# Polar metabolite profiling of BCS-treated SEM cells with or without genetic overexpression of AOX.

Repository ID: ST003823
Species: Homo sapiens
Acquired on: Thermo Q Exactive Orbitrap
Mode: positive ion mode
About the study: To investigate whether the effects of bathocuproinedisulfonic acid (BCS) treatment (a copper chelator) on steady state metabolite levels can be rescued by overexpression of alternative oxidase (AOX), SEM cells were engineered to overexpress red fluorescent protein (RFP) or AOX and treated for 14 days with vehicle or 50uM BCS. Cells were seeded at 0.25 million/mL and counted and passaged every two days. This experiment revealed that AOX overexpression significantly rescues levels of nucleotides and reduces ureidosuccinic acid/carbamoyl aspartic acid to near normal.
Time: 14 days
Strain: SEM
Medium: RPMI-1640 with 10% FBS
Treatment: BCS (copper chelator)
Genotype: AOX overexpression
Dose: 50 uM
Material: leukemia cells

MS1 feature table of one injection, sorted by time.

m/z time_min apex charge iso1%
668.737 18.50 6.4e4 - -
646.753 18.50 5.7e4 - -
730.735 18.50 5.0e4 - -
228.231 18.50 4.2e4 - -
602.792 18.50 4.2e4 - -
144.881 18.50 3.5e4 - -
412.820 18.52 3.0e5 - -
478.792 18.52 2.8e5 - -
518.785 18.52 1.6e5 - -
584.755 18.52 1.6e5 - -
562.772 18.52 7.3e4 - -
690.714 18.52 7.1e4 - -
624.744 18.52 6.6e4 - -
624.770 18.52 6.1e4 - -
518.810 18.52 5.5e4 - -
414.818 18.52 4.8e4 - -
540.793 18.52 4.6e4 - -
558.826 18.52 4.0e4 - -
330.007 18.52 3.6e4 - -
372.827 18.55 4.1e5 - -
350.846 18.55 1.7e5 - -
494.766 18.55 1.7e5 - -
434.827 18.55 1.0e5 - -
534.759 18.55 1.0e5 - -
456.810 18.55 1.0e5 - -
308.855 18.55 9.6e4 - -
328.864 18.55 9.2e4 - -
600.730 18.55 8.8e4 - -
496.829 18.55 7.0e4 - -
240.885 18.55 6.7e4 - -
578.746 18.55 5.6e4 - -
196.937 18.55 5.0e4 - -
574.801 18.55 4.9e4 - -
722.664 18.55 4.2e4 - -
640.745 18.55 3.9e4 - -
428.793 18.57 2.0e5 - -
171.138 18.57 1.2e5 - -
472.784 18.57 7.7e4 - -
390.799 18.57 7.4e4 - -
616.700 18.57 7.3e4 - -
160.893 18.57 6.2e4 - -
374.825 18.57 5.0e4 - -
594.721 18.57 4.4e4 - -
430.791 18.57 4.1e4 - -
656.719 18.57 3.9e4 - -
534.784 18.57 3.8e4 - -
284.875 18.57 3.5e4 - -
322.830 18.60 4.9e5 - -
388.801 18.60 2.6e5 - -
366.819 18.60 1.5e5 - -
510.740 18.60 1.4e5 - -
444.768 18.60 1.3e5 - -
450.802 18.60 8.5e4 - -
488.758 18.60 7.3e4 - -
156.945 18.60 6.5e4 - -
168.123 18.60 6.1e4 - -
512.802 18.60 6.1e4 - -
632.674 18.60 4.9e4 - -
512.738 18.60 4.3e4 - -
550.735 18.60 4.3e4 - -
528.713 18.60 4.0e4 - -
252.996 18.60 3.9e4 - -
612.754 18.60 3.8e4 - -
252.049 18.60 3.5e4 - -
566.704 18.60 3.4e4 - -
114.091 18.62 5.8e5 - -
340.880 18.62 4.1e5 - -
404.775 18.62 1.8e5 - -
80.953 18.62 1.6e5 - -
202.892 18.62 1.5e5 - -
90.091 18.62 1.2e5 - -
324.828 18.62 1.1e5 - -
526.714 18.62 1.0e5 - -
331.000 18.62 9.3e4 - -
244.883 18.62 7.9e4 - -
466.775 18.62 7.6e4 - -
528.777 18.62 7.2e4 - -
504.733 18.62 5.5e4 - -
412.845 18.62 5.4e4 - -
650.711 18.62 5.2e4 - -
428.818 18.62 5.0e4 - -
590.775 18.62 4.4e4 - -
550.759 18.62 4.4e4 - -
130.086 18.62 4.1e4 - -
112.039 18.62 4.1e4 - -
368.817 18.62 3.8e4 - -
181.122 18.62 3.6e4 - -
245.233 18.62 3.5e4 - -
460.742 18.65 1.1e5 - -
344.838 18.65 8.2e4 - -
444.793 18.65 7.3e4 - -
160.895 18.65 6.1e4 - -
406.773 18.65 5.7e4 - -
164.897 18.65 4.9e4 - -
544.687 18.65 4.5e4 - -
628.728 18.65 4.2e4 - -
238.890 18.65 4.1e4 - -
666.685 18.65 4.1e4 - -
582.678 18.65 4.0e4 - -
176.882 18.65 3.5e4 - -
